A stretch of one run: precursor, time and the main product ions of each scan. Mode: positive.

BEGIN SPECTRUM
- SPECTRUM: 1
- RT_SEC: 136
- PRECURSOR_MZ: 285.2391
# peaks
285.240/264
274.277/999
274.219/35
274.201/46
274.173/162
266.220/46
266.178/601
257.259/67
257.208/67
249.162/55
249.153/44
231.154/48
201.155/40
173.148/83
142.085/50
138.139/33
121.100/31
59.061/35
END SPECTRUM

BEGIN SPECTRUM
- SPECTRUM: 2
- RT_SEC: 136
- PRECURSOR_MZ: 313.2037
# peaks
313.207/999
311.307/33
311.258/724
311.212/23
303.187/20
295.291/34
295.265/22
295.196/62
295.138/27
285.294/23
285.237/40
285.214/23
274.274/97
221.115/44
205.085/86
149.023/521
91.055/288
59.063/24
END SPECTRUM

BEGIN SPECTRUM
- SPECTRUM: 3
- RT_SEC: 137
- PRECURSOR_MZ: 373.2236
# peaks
373.226/62
355.283/999
331.217/181
313.206/313
311.257/50
295.197/25
END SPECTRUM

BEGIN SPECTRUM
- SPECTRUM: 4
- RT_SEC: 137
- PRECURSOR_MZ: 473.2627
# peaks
473.265/345
373.265/29
373.247/23
373.219/70
355.282/999
353.148/23
331.216/199
313.205/288
311.252/37
59.063/276
END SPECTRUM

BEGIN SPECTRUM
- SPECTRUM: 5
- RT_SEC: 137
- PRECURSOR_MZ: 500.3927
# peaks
500.388/154
483.359/32
473.384/28
473.335/160
473.267/504
397.300/68
373.333/32
373.219/97
355.281/999
354.239/21
353.233/22
338.267/21
331.214/204
313.205/305
311.257/44
295.193/40
271.161/33
END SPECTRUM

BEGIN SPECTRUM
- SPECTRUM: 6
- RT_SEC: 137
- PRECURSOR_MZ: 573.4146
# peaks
573.418/220
551.442/101
551.251/47
551.222/22
546.352/999
534.297/62
487.279/477
473.273/21
471.190/30
341.305/27
331.216/78
313.206/127
END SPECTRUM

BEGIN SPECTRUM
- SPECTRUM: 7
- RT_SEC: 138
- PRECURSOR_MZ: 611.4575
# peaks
591.431/51
573.418/424
573.367/25
573.343/77
551.435/362
551.361/29
551.238/99
546.352/999
534.292/67
487.282/338
471.193/33
341.304/26
331.217/138
317.189/25
313.207/217
297.065/21
295.192/21
END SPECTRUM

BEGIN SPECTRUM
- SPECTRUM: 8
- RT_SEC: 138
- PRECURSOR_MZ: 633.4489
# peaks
633.454/999
611.488/15
611.447/32
611.375/24
611.344/19
591.430/60
573.416/460
573.346/76
551.433/182
551.247/17
546.416/15
546.354/230
524.375/15
487.278/85
377.197/21
355.279/33
331.216/57
313.206/111
END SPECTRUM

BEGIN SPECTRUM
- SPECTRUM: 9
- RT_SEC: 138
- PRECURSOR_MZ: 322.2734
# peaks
322.272/248
317.190/80
317.116/178
279.164/42
279.098/25
219.059/24
205.087/33
149.023/999
END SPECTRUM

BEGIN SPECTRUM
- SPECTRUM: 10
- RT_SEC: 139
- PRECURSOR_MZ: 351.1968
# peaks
348.256/145
334.301/333
331.295/136
322.273/999
322.223/154
317.203/133
317.180/113
317.126/170
317.109/308
313.267/120
279.166/167
235.151/148
223.142/96
152.099/452
151.095/648
149.023/860
133.086/112
89.062/128
END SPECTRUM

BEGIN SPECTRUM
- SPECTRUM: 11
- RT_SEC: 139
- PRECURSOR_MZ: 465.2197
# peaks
465.224/92
437.358/66
437.328/51
437.297/80
437.194/999
413.315/161
413.264/295
395.202/106
377.198/260
331.220/195
331.144/413
322.275/107
317.118/58
313.206/333
237.164/86
235.148/532
223.149/116
220.126/158
END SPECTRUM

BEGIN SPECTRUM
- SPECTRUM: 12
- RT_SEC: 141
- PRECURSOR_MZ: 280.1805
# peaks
206.090/173
205.086/66
150.027/999
149.024/999
122.032/40
121.029/48
END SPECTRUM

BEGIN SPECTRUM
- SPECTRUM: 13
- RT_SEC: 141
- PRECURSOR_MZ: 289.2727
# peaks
280.166/120
206.090/132
205.086/39
189.130/29
150.027/999
149.024/933
122.032/31
121.028/42
END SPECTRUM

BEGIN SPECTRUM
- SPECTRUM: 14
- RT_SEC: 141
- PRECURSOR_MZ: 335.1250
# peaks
335.124/886
306.299/136
306.229/123
289.267/979
289.209/53
280.165/400
233.191/36
227.205/35
219.047/35
210.078/45
206.095/196
191.078/86
189.129/158
182.054/74
150.026/919
149.024/999
147.079/38
85.098/36
END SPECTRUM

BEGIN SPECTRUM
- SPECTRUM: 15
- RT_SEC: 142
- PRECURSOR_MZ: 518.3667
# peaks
518.360/300
483.370/33
441.318/64
433.155/44
381.300/206
377.091/25
342.373/999
335.126/41
301.141/98
289.270/38
159.065/226
END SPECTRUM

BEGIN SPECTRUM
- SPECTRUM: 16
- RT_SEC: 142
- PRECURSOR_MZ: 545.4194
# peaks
543.670/80
528.338/93
518.357/895
518.268/37
518.232/35
501.217/91
483.378/97
483.356/45
444.376/48
441.322/204
433.149/53
381.298/548
377.095/51
342.374/999
313.274/41
301.143/113
227.126/33
159.065/237
END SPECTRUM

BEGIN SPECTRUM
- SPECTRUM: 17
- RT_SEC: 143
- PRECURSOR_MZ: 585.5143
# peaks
583.614/26
568.453/174
567.447/112
372.232/574
371.229/999
328.205/24
327.203/53
283.175/46
221.139/41
178.116/43
177.112/193
134.089/57
133.086/289
89.061/70
END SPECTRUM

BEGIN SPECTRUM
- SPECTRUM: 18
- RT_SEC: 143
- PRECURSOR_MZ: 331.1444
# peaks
331.142/376
314.294/80
314.146/65
299.122/78
251.149/80
236.115/60
235.146/555
223.147/115
220.124/687
206.093/56
205.103/133
150.027/138
149.023/999
131.085/48
121.034/56
119.087/75
92.058/43
91.058/83
END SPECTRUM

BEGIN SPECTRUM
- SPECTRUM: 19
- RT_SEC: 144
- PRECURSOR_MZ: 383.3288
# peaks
383.329/999
366.246/71
331.327/75
331.210/435
331.147/716
314.147/117
301.160/74
301.140/319
237.168/50
236.116/95
235.149/857
220.126/855
219.118/67
205.101/199
150.028/124
149.024/372
119.087/109
59.063/96
END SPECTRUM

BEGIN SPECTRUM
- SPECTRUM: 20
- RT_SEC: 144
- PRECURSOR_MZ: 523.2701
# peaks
523.277/759
463.304/118
432.260/138
415.213/999
397.313/110
397.290/228
397.210/110
383.333/641
333.275/118
331.213/91
331.162/102
331.139/115
301.146/219
281.136/137
235.146/226
220.122/174
135.082/295
59.063/536
END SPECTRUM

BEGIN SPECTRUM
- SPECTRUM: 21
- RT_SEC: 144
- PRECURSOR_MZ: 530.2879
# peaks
524.372/999
506.362/104
184.074/268
END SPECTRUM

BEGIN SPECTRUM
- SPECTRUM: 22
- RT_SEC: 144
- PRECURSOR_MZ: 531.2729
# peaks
531.273/562
524.372/999
506.361/101
411.178/31
397.201/52
307.118/43
263.128/49
235.146/27
184.073/114
133.065/114
119.086/462
END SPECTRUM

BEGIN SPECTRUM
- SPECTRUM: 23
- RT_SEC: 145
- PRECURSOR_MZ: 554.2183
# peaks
550.385/354
550.319/53
537.195/34
533.280/209
531.415/45
531.275/826
524.375/999
506.360/113
413.212/27
411.179/64
399.230/30
397.198/66
377.090/39
307.120/32
279.130/34
263.130/49
237.160/28
184.073/117
END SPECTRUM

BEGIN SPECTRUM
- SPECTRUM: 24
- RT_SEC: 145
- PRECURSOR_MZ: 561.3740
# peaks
561.377/999
554.461/41
554.395/31
554.263/486
550.388/241
550.304/31
537.205/30
537.186/37
533.280/127
531.278/496
524.373/629
506.363/34
411.179/31
377.093/62
279.123/28
263.129/34
184.073/32
59.063/119
END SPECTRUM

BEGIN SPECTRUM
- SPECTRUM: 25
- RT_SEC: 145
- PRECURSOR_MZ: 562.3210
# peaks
554.435/131
554.322/65
554.260/850
550.433/74
550.389/405
537.183/50
533.277/149
532.376/57
531.387/81
531.273/832
530.370/53
524.372/999
506.369/73
433.157/65
397.203/107
377.099/62
263.134/63
59.062/77
END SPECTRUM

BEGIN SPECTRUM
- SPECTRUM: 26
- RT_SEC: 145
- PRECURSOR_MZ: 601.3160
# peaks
601.322/32
579.405/33
579.359/33
579.318/29
579.292/107
579.262/46
562.430/40
562.378/194
562.299/80
561.380/579
561.292/49
561.269/29
554.262/86
550.385/53
531.276/181
524.371/173
307.269/29
301.140/999
END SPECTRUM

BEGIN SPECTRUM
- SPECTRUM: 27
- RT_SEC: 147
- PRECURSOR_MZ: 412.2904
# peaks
395.273/83
391.329/79
391.293/193
366.261/146
366.222/20
366.150/29
337.210/60
279.158/50
279.096/36
233.176/21
219.065/24
199.114/23
167.034/123
149.023/999
87.046/30
59.063/59
59.054/27
END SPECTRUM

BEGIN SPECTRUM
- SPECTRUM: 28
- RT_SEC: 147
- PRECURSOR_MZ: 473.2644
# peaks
473.262/999
412.395/47
412.299/127
412.189/174
412.170/161
395.263/203
391.313/157
391.285/206
376.333/46
366.265/292
366.208/73
337.215/69
279.164/57
279.090/67
251.049/47
167.034/83
149.024/753
59.063/842
END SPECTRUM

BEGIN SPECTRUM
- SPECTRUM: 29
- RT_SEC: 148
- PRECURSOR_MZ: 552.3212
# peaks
552.321/98
517.345/612
501.376/999
496.421/261
479.406/35
283.175/80
88.112/42
END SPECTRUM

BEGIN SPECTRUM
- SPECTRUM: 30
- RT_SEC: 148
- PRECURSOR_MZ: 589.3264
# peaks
589.328/622
583.386/482
501.378/39
219.174/999
203.142/26
59.063/165
END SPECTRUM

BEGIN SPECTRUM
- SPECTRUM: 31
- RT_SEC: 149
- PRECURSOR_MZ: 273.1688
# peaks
273.167/231
256.264/999
256.162/50
239.145/73
214.153/46
201.160/28
172.107/21
163.076/123
133.106/36
121.095/22
59.063/30
END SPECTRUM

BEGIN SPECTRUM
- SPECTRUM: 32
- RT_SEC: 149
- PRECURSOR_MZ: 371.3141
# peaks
317.285/26
317.114/163
313.284/33
313.143/48
313.124/25
301.141/999
273.167/39
256.263/104
235.144/21
205.087/63
149.022/95
59.062/161
END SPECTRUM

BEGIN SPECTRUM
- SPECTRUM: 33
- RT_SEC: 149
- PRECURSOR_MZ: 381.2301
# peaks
381.233/66
371.240/48
371.197/58
363.326/29
357.246/27
339.216/196
321.220/83
317.181/27
317.146/31
317.119/113
313.278/49
313.131/66
301.143/999
292.971/28
273.171/68
256.263/42
149.018/35
102.127/45
END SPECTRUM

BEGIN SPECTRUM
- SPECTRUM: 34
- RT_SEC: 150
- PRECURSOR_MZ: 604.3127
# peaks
604.317/488
540.447/629
523.421/149
457.352/999
452.398/84
435.368/50
327.201/173
133.086/22
END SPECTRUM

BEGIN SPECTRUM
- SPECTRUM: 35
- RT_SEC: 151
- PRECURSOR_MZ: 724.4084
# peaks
724.412/999
695.361/729
637.310/29
581.240/55
88.113/202
END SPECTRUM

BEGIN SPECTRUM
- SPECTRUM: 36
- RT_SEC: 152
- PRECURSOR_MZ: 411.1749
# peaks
411.173/135
375.317/20
375.300/21
357.300/101
342.372/999
342.268/40
301.140/41
149.022/78
END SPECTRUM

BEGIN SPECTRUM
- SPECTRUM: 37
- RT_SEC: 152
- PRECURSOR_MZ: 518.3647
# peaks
518.360/111
504.342/23
504.309/119
504.289/47
501.367/29
483.368/73
461.269/105
441.321/66
435.367/42
413.323/999
413.271/54
411.175/72
381.303/166
357.306/34
342.373/283
341.312/36
301.140/21
159.066/217
END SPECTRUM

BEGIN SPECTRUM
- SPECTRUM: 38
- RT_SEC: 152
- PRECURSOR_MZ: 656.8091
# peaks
654.331/189
640.315/468
639.313/728
638.308/109
637.308/999
584.248/133
583.246/256
582.247/80
581.243/316
527.187/55
525.184/60
518.368/102
504.306/65
483.365/36
413.322/331
381.298/96
342.377/66
159.065/42
END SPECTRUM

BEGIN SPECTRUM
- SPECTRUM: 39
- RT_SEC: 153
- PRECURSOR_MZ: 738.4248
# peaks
738.421/764
675.263/999
659.289/729
637.305/146
581.244/35
102.129/211
END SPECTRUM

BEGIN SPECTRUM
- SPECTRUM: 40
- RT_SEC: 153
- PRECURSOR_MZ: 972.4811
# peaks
972.480/164
738.422/82
675.265/59
659.287/55
655.335/83
654.331/436
638.311/243
637.304/999
582.245/24
581.243/129
END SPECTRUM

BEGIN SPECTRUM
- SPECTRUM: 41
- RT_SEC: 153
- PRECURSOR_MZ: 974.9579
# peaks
974.958/71
972.984/67
972.480/93
660.290/58
659.286/302
655.334/35
654.331/143
639.308/26
638.311/196
637.305/999
582.242/36
581.244/162
END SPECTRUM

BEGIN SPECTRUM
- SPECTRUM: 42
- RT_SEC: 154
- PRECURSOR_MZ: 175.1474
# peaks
147.115/999
133.106/317
119.088/899
END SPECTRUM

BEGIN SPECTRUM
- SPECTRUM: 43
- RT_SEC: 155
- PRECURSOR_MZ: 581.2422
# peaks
581.244/999
569.231/261
553.257/686
531.274/360
525.176/177
469.120/39
419.182/20
411.178/17
397.196/16
393.085/42
337.024/55
END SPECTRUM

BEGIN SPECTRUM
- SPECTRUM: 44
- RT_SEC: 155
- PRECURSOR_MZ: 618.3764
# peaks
618.377/230
581.244/999
569.231/166
553.254/460
531.276/225
525.182/203
469.116/43
393.088/59
337.024/85
88.112/109
END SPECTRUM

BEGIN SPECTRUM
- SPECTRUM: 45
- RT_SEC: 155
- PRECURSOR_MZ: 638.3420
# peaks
621.311/112
618.376/59
582.248/999
581.245/318
569.233/33
553.258/77
531.276/39
526.184/249
525.182/115
470.122/40
469.119/27
394.091/56
393.087/69
338.028/30
337.024/70
END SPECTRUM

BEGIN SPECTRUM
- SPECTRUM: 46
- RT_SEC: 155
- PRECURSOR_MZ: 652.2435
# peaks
638.312/999
635.287/36
621.316/63
582.249/938
581.247/142
526.186/325
525.181/115
470.125/54
469.120/32
394.088/92
393.088/73
338.030/50
337.025/105
END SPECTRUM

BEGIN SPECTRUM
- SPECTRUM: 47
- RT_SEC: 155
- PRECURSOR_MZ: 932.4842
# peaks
932.490/115
654.334/665
638.311/589
637.307/999
635.294/104
621.308/37
582.248/480
581.244/160
526.184/157
525.181/55
394.091/27
393.087/33
337.023/29
279.160/39
END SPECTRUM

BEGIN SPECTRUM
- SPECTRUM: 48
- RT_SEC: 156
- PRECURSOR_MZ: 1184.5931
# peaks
1184.603/468
654.335/140
638.310/74
637.308/360
582.248/56
581.242/48
548.301/177
531.275/999
411.181/23
397.202/45
119.086/25
END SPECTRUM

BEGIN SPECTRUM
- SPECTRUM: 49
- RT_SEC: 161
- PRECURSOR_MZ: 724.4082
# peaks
724.412/999
722.104/9
695.362/160
88.113/148
END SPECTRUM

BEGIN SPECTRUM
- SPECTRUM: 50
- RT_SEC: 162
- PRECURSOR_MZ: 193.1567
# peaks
193.159/204
175.146/50
161.096/999
159.081/28
155.060/31
151.113/23
146.073/176
145.063/103
135.118/25
133.103/73
131.052/78
59.051/63
END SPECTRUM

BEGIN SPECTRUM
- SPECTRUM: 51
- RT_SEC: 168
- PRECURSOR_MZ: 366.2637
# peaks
366.268/75
358.368/168
358.297/857
341.103/24
341.086/21
337.217/32
313.151/21
301.144/223
298.276/164
212.238/25
88.113/999
END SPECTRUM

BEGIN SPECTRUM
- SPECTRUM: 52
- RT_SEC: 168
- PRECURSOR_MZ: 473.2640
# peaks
473.266/293
391.316/25
391.285/174
366.267/77
358.371/88
358.298/503
341.094/23
340.356/28
337.209/34
306.195/23
301.142/114
298.279/73
279.159/84
279.095/36
167.035/129
149.024/999
121.031/26
59.062/229
END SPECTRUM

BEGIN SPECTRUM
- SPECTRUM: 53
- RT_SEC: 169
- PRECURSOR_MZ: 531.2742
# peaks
531.276/999
473.265/50
411.181/70
397.202/107
391.287/19
358.294/61
307.118/47
301.141/11
263.128/91
243.103/21
237.166/13
235.149/31
149.023/27
135.080/16
133.065/121
119.086/525
END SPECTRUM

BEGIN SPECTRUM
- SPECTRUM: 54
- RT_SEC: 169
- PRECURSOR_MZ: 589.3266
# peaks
589.328/814
553.257/999
531.275/325
419.186/46
397.204/27
59.063/402
END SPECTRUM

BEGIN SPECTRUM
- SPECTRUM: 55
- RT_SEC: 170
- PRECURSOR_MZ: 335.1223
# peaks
320.314/240
320.248/166
320.224/62
309.302/61
309.236/163
309.220/61
309.175/122
309.107/102
303.290/999
303.189/61
285.162/78
227.236/70
181.094/94
149.039/42
149.020/99
137.099/41
135.081/67
59.065/53
END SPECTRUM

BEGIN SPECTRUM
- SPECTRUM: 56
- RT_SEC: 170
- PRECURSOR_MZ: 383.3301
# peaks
383.331/999
374.341/74
374.310/46
374.253/51
374.195/46
357.327/42
357.296/299
339.288/266
335.296/70
335.249/43
335.129/329
320.312/115
320.260/63
303.293/208
301.140/397
265.255/276
247.246/88
135.118/57
END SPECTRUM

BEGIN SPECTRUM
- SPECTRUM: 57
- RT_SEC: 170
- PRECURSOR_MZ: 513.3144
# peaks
466.327/999
448.318/166
392.285/25
383.328/255
357.299/58
339.293/37
335.125/56
312.326/165
303.286/31
301.142/78
294.316/407
265.254/41
END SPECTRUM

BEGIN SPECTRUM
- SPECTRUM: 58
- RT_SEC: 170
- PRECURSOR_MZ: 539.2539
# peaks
539.251/732
513.498/46
513.447/32
483.192/45
466.328/999
448.318/155
383.332/236
357.300/34
312.327/133
301.141/60
294.316/328
253.122/40
231.076/58
184.072/44
175.014/58
159.080/375
131.086/58
107.049/33
END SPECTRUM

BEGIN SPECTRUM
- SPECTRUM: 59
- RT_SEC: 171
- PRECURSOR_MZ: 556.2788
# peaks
539.398/111
539.255/999
483.191/104
466.327/314
448.321/26
383.331/49
312.327/44
294.315/63
253.123/50
231.078/79
184.071/20
175.015/70
159.080/350
131.085/33
END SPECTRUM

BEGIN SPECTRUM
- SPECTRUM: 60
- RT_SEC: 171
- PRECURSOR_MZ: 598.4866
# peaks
598.488/215
556.442/71
556.388/23
556.271/68
539.396/68
539.255/999
483.193/112
466.333/181
448.325/24
383.330/40
371.228/24
294.313/32
253.130/35
231.078/61
175.015/55
159.080/216
133.087/24
59.062/80
END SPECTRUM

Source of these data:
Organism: Mus musculus
Material: retinal tissue
Time: 1 year old
Method: QTOF positive mode
Sex: male
Data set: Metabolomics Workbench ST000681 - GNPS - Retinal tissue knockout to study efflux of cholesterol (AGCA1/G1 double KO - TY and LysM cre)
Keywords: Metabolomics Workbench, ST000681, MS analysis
